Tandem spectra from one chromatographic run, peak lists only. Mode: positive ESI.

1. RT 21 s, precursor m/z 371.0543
strong (>30%): 116.961 195.025 317.040
medium (5-30%): 59.059 89.058 129.047 266.986 268.249 301.097 371.060
weak (<5%): 328.990

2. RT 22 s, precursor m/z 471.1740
strong (>30%): 325.113 471.176
medium (5-30%): 299.139 307.054 371.158 389.060 411.149 429.164
weak (<5%): 112.895 246.955 285.122 297.122 306.915 326.128

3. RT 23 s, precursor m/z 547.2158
strong (>30%): 136.940 202.969 218.942 284.971 300.945 382.946 448.976 464.952 529.210 530.195 547.215
medium (5-30%): 341.111 366.971 511.204

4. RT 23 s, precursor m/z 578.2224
strong (>30%): 341.111 427.159 578.222
medium (5-30%): 202.096 260.921 264.108 268.995 271.978 284.977 295.105 313.116 391.153 543.176 561.200

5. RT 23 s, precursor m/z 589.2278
strong (>30%): 260.927 424.933 506.935 589.228
medium (5-30%): 186.994 202.969 244.950 268.996 284.973 301.118 408.964 448.982 490.973 571.220

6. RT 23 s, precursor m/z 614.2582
strong (>30%): 314.150 614.259
medium (5-30%): 202.966 284.973 285.978 296.139 448.983 449.982 530.980 531.982 596.249
weak (<5%): 268.996 433.190 516.018

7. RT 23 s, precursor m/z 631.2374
strong (>30%): 299.138 631.237
medium (5-30%): 220.940 284.975 286.969 302.944 315.099 448.982 453.181 466.951 512.199 513.213 548.950 613.233

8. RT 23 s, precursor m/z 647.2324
strong (>30%): 302.944 466.949 482.931 629.227 647.239
medium (5-30%): 136.941 138.937 284.973 300.947 318.920 464.953 482.903 548.952 564.930

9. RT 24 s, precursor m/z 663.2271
strong (>30%): 136.940 218.943 220.942 300.945 302.946 316.919 318.919 444.174 445.187 482.928 498.890 545.201 564.927 663.235

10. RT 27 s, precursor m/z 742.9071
strong (>30%): 300.948 316.919 464.949 562.929 578.903 742.908
medium (5-30%): 136.938 202.967 218.942 284.972 480.914 480.929 546.953 644.931

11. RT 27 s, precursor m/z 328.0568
strong (>30%): 328.059
medium (5-30%): 209.115 237.114 255.118 258.009 293.209 311.188
weak (<5%): 136.940 153.068 159.115 191.105 310.045 310.244 311.175

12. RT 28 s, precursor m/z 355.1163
strong (>30%): 294.928 338.092 355.118
medium (5-30%): 136.938 143.081 160.059 160.900 247.101 272.948 273.044 294.979 311.100
weak (<5%): 136.970 273.086

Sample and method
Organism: Homo sapiens
Sample: clinical group: bipolar disorder (type I); method: positive mode QTOF; material: fasted plasma
Data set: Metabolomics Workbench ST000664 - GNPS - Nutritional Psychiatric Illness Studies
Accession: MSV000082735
